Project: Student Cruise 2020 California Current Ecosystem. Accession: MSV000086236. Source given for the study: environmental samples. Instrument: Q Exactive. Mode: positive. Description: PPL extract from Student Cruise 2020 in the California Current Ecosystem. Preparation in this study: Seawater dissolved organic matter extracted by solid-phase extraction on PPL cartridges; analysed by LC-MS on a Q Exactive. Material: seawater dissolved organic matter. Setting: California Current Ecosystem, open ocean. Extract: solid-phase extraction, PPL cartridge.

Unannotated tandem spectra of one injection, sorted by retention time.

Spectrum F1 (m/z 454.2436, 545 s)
(107.0858 37%)|(156.1022 40%)|(184.0733 57%)|(239.1439 37%)|(243.1385 36%)|(267.1372 40%)|(281.1537 39%)|(285.1489 43%)|(299.1283 35%)|(299.1643 51%)|(313.1432 35%)|(317.1750 37%)|(327.1595 63%)|(331.1544 37%)|(332.2584 93%)|(341.1749 45%)|(345.1330 46%)|(345.1702 68%)|(350.2687 80%)|(355.1543 38%)|(359.1856 79%)|(373.1655 49%)|(377.1539 34%)|(377.2005 36%)|(387.1807 76%)|(405.1516 50%)|(405.1917 100%)|(419.2090 51%)

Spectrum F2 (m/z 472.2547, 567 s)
(93.0704 47%)|(95.0497 43%)|(95.0861 42%)|(107.0860 41%)|(109.0651 42%)|(119.0859 49%)|(127.0758 57%)|(177.0911 41%)|(215.1073 44%)|(229.1230 48%)|(257.1183 46%)|(271.1331 48%)|(285.1125 42%)|(285.1490 60%)|(299.1281 48%)|(303.1233 41%)|(303.1598 41%)|(313.1442 65%)|(331.1549 73%)|(345.1702 91%)|(359.1488 47%)|(363.1811 70%)|(373.1647 75%)|(377.1998 48%)|(391.1781 90%)|(405.1924 75%)|(423.2091 100%)|(472.2484 59%)

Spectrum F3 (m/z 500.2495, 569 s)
(93.0704 34%)|(95.0496 32%)|(107.0861 36%)|(109.0651 41%)|(119.0859 34%)|(121.1014 32%)|(133.1012 32%)|(145.1010 29%)|(173.0960 28%)|(211.1131 31%)|(215.1073 30%)|(299.1282 39%)|(313.1438 40%)|(317.1386 33%)|(327.1230 31%)|(331.1540 33%)|(341.1385 37%)|(359.1487 48%)|(373.1650 52%)|(387.1395 34%)|(391.1755 46%)|(401.1542 37%)|(405.1890 35%)|(419.1681 68%)|(433.1762 43%)|(451.1941 64%)|(465.2091 28%)|(500.2564 100%)

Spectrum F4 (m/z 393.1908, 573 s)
(93.0703 56%)|(107.0861 53%)|(119.0858 60%)|(133.1016 55%)|(145.1013 53%)|(157.1011 54%)|(171.1171 55%)|(185.0961 53%)|(199.1118 67%)|(213.1273 61%)|(227.1070 67%)|(241.1226 97%)|(255.1375 83%)|(259.1321 57%)|(269.1182 63%)|(273.1492 58%)|(276.1910 59%)|(283.1334 83%)|(283.1690 52%)|(287.1646 60%)|(301.1437 100%)|(315.1593 84%)|(329.1396 54%)|(333.1699 62%)|(347.1861 62%)|(361.1642 76%)|(361.2018 56%)|(393.1888 99%)

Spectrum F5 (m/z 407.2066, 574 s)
(81.0705 45%)|(95.0861 50%)|(105.0702 54%)|(107.0860 60%)|(109.0653 48%)|(119.0857 52%)|(121.1014 50%)|(133.1012 45%)|(157.1011 54%)|(163.0754 61%)|(171.1171 52%)|(209.1333 46%)|(213.1272 50%)|(227.1070 52%)|(227.1432 50%)|(241.1224 52%)|(255.1385 73%)|(269.1541 69%)|(283.1332 53%)|(297.1490 81%)|(301.1442 48%)|(315.1596 74%)|(329.1751 96%)|(343.1545 49%)|(347.1852 100%)|(357.1701 59%)|(375.1815 78%)|(407.2118 80%)

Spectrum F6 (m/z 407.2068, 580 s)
(93.0703 51%)|(105.0703 55%)|(107.0859 63%)|(109.0651 48%)|(119.0859 64%)|(121.1014 49%)|(133.1013 54%)|(135.0807 49%)|(145.1013 51%)|(157.1015 52%)|(161.0961 49%)|(171.1169 47%)|(173.0962 53%)|(199.1118 54%)|(213.1277 52%)|(227.1072 49%)|(237.1283 59%)|(241.1230 48%)|(255.1386 83%)|(269.1542 80%)|(283.1333 75%)|(297.1493 77%)|(315.1598 100%)|(329.1756 54%)|(347.1863 50%)|(357.1695 59%)|(375.1807 70%)|(407.2096 75%)

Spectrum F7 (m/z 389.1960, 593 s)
(81.0705 52%)|(93.0704 42%)|(95.0860 64%)|(105.0701 55%)|(107.0859 52%)|(119.0860 56%)|(123.0805 44%)|(131.0855 44%)|(133.1014 47%)|(135.0808 48%)|(145.1013 46%)|(161.0965 43%)|(171.1166 39%)|(197.1326 42%)|(209.1329 44%)|(223.1487 41%)|(237.1283 48%)|(251.1432 51%)|(255.1384 55%)|(269.1541 56%)|(279.1389 43%)|(297.1488 80%)|(311.1645 62%)|(315.1589 39%)|(325.1436 42%)|(329.1751 66%)|(357.1700 100%)|(389.1942 95%)

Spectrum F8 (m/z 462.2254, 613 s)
(81.0706 58%)|(93.0703 63%)|(95.0860 59%)|(105.0703 52%)|(107.0859 63%)|(109.1016 49%)|(115.0758 57%)|(119.0860 70%)|(121.1016 47%)|(131.0855 45%)|(133.1013 55%)|(135.0807 43%)|(143.0705 100%)|(145.1014 49%)|(149.0961 51%)|(157.1013 51%)|(161.0961 53%)|(179.1068 84%)|(215.0836 95%)|(257.1549 40%)|(267.1375 40%)|(285.1483 50%)|(359.1852 40%)|(377.1976 54%)|(395.2250 42%)|(413.2330 46%)|(426.3721 44%)|(427.2510 47%)

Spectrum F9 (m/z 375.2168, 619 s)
(81.0705 49%)|(93.0703 41%)|(95.0860 51%)|(105.0704 40%)|(107.0859 53%)|(119.0858 47%)|(121.1013 40%)|(131.0858 34%)|(133.1012 40%)|(137.0964 45%)|(145.1011 44%)|(157.1011 48%)|(159.1169 42%)|(169.1011 37%)|(171.1167 45%)|(181.1017 35%)|(183.1174 35%)|(187.1119 47%)|(199.1119 45%)|(213.1273 37%)|(255.1742 36%)|(265.1584 35%)|(283.1698 65%)|(297.1852 42%)|(311.1644 38%)|(315.1960 55%)|(343.1909 100%)|(375.2215 68%)

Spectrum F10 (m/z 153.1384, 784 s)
(79.9970 7%)|(88.0048 8%)|(88.9532 6%)|(89.0025 100%)|(98.0078 43%)|(100.0147 12%)|(101.0114 20%)|(111.9687 23%)|(112.0183 18%)|(115.9647 4%)|(117.9598 50%)|(118.9678 7%)|(129.9791 5%)|(130.0168 5%)|(135.9702 25%)|(140.9756 15%)|(153.1387 22%)
